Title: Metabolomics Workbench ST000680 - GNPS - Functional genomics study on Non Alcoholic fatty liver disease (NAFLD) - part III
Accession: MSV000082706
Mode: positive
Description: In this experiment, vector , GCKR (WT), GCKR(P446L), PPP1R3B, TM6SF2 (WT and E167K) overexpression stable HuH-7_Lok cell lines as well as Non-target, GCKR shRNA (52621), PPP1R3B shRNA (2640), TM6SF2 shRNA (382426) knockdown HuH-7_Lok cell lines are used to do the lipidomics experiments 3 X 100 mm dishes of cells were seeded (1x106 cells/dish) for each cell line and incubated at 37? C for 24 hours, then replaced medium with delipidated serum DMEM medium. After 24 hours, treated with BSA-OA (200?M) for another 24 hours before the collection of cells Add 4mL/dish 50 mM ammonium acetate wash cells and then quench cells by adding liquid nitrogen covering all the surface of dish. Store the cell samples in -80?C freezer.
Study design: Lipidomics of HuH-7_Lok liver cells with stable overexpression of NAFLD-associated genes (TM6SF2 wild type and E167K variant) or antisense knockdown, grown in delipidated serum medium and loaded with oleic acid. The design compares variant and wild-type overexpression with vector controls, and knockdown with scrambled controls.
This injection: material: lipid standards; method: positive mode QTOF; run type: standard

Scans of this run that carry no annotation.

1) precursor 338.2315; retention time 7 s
strong (>30%): 59.0629
medium (5-30%): 60.0654 60.0840 149.0229 279.0925 296.9572
weak (<5%): 101.0637 123.0770 148.9024 158.0173 205.0844 214.9576 233.1589 234.9216 246.1845 254.1493 255.1411 256.9644 278.9430 279.1535 279.1679 280.1017 280.1097 296.2124 303.1993 321.1222 321.2087 321.2491

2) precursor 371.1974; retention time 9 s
strong (>30%): 59.0628 371.1971
medium (5-30%): 101.0628 111.0436 129.0551 139.0883 241.1866 259.1869 268.9786 308.9545 308.9632 310.9107 353.2743 354.2619 355.0593
weak (<5%): 147.0697 164.9243 204.9750 239.0749 266.8762 267.0042 268.2666 292.9228 311.0252 311.0700 326.9045 326.9236 354.1928

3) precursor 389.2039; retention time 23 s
strong (>30%): 307.1154 389.2062
medium (5-30%): 88.1108 104.9934 186.9937 225.0559 225.1125 246.9485 262.9787 263.0160 268.9948 306.9692 307.0112 307.0715 307.1841 328.8753 328.9612 329.0942 344.9836 372.2362
weak (<5%): 225.0064 253.0224 301.1508 307.2057 329.0439 329.2360 345.0250 345.9826

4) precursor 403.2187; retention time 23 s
strong (>30%): 262.9793 320.9425 344.9867
medium (5-30%): 59.0639 80.9472 104.9925 186.9952 221.0565 238.9380 239.0002 239.0289 239.0755 239.0927 254.9762 255.1259 269.0000 301.1362 302.1407 321.0058 321.0628 321.1106 321.1379 321.1655 329.1585 343.0721 343.1045 343.2209 385.3359

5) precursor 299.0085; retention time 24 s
strong (>30%): 135.0025 299.0084
medium (5-30%): 130.9387 187.0008 217.0047 217.0798 243.0640
weak (<5%): 104.9933 217.0530 217.1051 217.1278 238.9407 239.0954 239.1404 280.9672 281.1431

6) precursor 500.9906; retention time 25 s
strong (>30%): 186.9942 254.9834 268.9982 500.9884
medium (5-30%): 104.9933 223.0938 351.0053 396.9595 418.9825 419.0015 433.0034 440.9658
weak (<5%): 128.9523 172.9752 232.9683 255.0662 264.9981 292.9765 298.9967 301.1421 314.9826 314.9968 336.9897 337.0687 337.1322 432.9764 456.9504 499.3943

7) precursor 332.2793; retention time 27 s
strong (>30%): 332.2790
medium (5-30%): 149.0591 183.1744
weak (<5%): 57.0752 88.1100 91.0557 132.0979 145.1067 185.1110 186.9957 187.1076 196.0880 212.0618 223.0646 240.2702 263.9836 270.2464 272.0825 272.1104 279.1588 288.2505 297.1320 297.1668 297.1891 297.2502 315.1399 315.1602 315.2426

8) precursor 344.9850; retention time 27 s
strong (>30%): 262.9815 344.9846
medium (5-30%): 104.9931 328.0789
weak (<5%): 180.9766 181.0154 229.0957 263.1182 285.0378 285.1474 285.1620 304.1494 328.0020

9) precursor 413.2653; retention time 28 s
strong (>30%): 413.2639
medium (5-30%): 262.9903 301.1452 330.9689 344.9793
weak (<5%): 59.0659 101.1164 104.9962 105.0687 128.9539 134.9987 194.9276 236.9302 248.9563 262.9809 300.1205 308.9479 311.9907 331.0480 334.9409 352.9151 368.9816 394.8660 396.1994

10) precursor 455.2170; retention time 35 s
strong (>30%): 69.0467 455.2190
medium (5-30%): 387.1834 395.1833
weak (<5%): 93.0708 105.0721 215.1440 352.9274 353.8229 387.1961 392.9070 394.8916 395.2072 438.2296

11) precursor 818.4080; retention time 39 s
strong (>30%): 415.2123 432.2395
medium (5-30%): 119.0840 281.1382 387.1823 404.2051
weak (<5%): 105.0716 135.0812 267.1323 281.1080 413.9012 756.5160

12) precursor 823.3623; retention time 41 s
strong (>30%): 437.1936 823.3706
medium (5-30%): 409.1612 409.1784
weak (<5%): 668.3938

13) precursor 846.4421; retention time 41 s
strong (>30%): 415.2115 432.2384 846.4344
medium (5-30%): 119.0860
weak (<5%): 135.0804 135.0916 281.1343 281.1518 397.2070 415.2543 786.1712

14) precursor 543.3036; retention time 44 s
strong (>30%): 129.1024 437.1939
medium (5-30%): 87.0553 128.1200 230.2451 231.2508 338.9701 437.2462 438.9049 458.1872 480.9698 481.1701 526.3896
weak (<5%): 59.0600 219.1834 231.2623 246.9266 409.1725 422.8578 482.9730

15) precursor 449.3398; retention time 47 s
strong (>30%): 59.0625 449.3359
medium (5-30%): 171.1446 323.0212 368.3458 388.9926
weak (<5%): 88.1069 129.0986 149.0236 170.1504 171.0990 197.0511 230.2420 233.1450 301.1396 326.9331 329.2154 368.3283 386.3482 387.1122 389.0223 389.2450 390.1171 396.3164 405.0320 431.1965 431.2727 432.2141

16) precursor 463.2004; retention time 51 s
strong (>30%): 342.0272 430.0804 463.2009
medium (5-30%): 59.0630 102.1366 121.1042 296.8675 298.9452 301.1323 336.9327 338.8812 340.8379 340.8665 340.9838 341.0099 358.8820 360.9746 371.1006 400.9245 428.3140 444.8685 445.2729 446.1107 446.1191 446.1347
weak (<5%): 128.9547 402.9123 402.9690

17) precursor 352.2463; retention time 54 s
strong (>30%): 74.0981 352.2505
medium (5-30%): 59.0618 279.0919 317.2679 335.2508 335.2899
weak (<5%): 81.0698 88.1139 102.0888 155.1076 172.1247 205.0928 223.0876 231.2482 289.9146 299.2054 310.1794 316.2718 317.2100 335.1629 335.2146

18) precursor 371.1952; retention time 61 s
strong (>30%): 59.0625 268.2589 275.2806 326.9270 371.1906
medium (5-30%): 101.0577 128.9501 129.0546 241.1734 269.9065 353.2971 354.2675
weak (<5%): 71.0896 97.0665 166.9560 315.1297 354.3698

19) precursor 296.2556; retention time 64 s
strong (>30%): 149.0233
medium (5-30%): 205.0854 279.1598 296.2557
weak (<5%): 121.0284

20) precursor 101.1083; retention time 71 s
strong (>30%): 59.0636 60.0464 101.1092
medium (5-30%): 55.0631 60.0835

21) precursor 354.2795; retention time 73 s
strong (>30%): 88.1142 354.2793
medium (5-30%): 59.0647 103.0750 250.0309 253.1550 319.2588 337.2024
weak (<5%): 57.0710 74.0973 87.0421 131.0694 162.9294 228.1812 231.9211 273.2513 337.2996

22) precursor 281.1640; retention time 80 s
strong (>30%): 149.0232 150.0258 151.0282
medium (5-30%): 206.0896 207.0889 281.1674
weak (<5%): 93.0359 98.9790 121.0298 122.0326 122.0480 123.0308 127.0892 158.9917 205.0819 239.1512

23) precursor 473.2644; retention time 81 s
strong (>30%): 473.2664
medium (5-30%): 59.0627 301.1440 412.8902
weak (<5%): 332.9223 352.8643 410.9366 420.2055

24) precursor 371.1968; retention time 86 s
strong (>30%): 59.0617 371.2006
medium (5-30%): 241.1829 267.0013 268.9895 355.0637
weak (<5%): 69.0451 88.1086 88.1130 101.0608 109.1036 111.0504 128.9515 129.0475 129.0649 166.9482 209.0855 209.1866 266.9921 268.9718 308.9561 311.0124 311.9178 354.1660 355.0898 355.2119 356.2302

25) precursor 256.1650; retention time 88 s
strong (>30%): 105.0337 127.0844 163.0730 239.1335 239.1463 256.1629
medium (5-30%): 59.0508 77.0401 84.0828 85.0442 89.0615 101.1041 113.9491 117.0936 133.0823 154.9746 198.1109 214.1168 214.1614 220.2088 239.1634
weak (<5%): 59.0669 88.0763 155.0740 175.1421 214.9613 215.0317 239.1964

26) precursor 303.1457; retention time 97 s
strong (>30%): 303.1449
medium (5-30%): 220.9699 285.1692 286.2499
weak (<5%): 59.0645 62.9842 88.1128 89.1088 128.9529 138.9657 154.9202 160.9936 180.9743 181.9853 191.0092 198.9758 199.0258 229.2213 242.9563 242.9825 243.0288 250.1905 258.8714 268.1973 285.1991 286.1575 286.2114 286.3028

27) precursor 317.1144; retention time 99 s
strong (>30%): 256.9654 317.1144
medium (5-30%): 98.9750 214.9525
weak (<5%): 59.0649 130.9993 142.0888 152.9232 194.9618 196.9172 198.0691 214.2655 215.9619 216.9503 254.9881 256.9323 256.9991 257.9707 274.9848 275.1569 298.8999 298.9378 299.1685

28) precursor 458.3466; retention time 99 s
strong (>30%): 315.1795 441.3304 458.3524
medium (5-30%): 88.1130 247.2030 335.9538 441.3105 441.3898
weak (<5%): 59.0665 89.0650 121.0652 132.1435 133.0846 133.1009 153.0166 165.0901 171.0291 291.2280 291.2449 398.0847 423.3185 441.3654

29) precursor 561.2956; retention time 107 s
strong (>30%): 561.2906
medium (5-30%): 59.0629
weak (<5%): 283.1472 283.2175 283.2342 301.1411 310.0871 423.1020 438.9703 441.2014 460.1701 498.9065 500.9340 501.1062 501.1715 501.2247 520.1958 520.2361 525.8818 525.8995 526.8801 526.9067 532.3311 544.3707

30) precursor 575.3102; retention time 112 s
strong (>30%): 575.3104
medium (5-30%): 59.0630 149.0230 150.0257 205.0832 279.1573 280.1612
weak (<5%): 206.0891 296.1837 297.1293 297.1835 297.2445 313.1497 327.2876 452.2146 473.2729 493.3459 513.1355 515.2196 515.2542 517.3549 532.3389 533.3400 555.3133
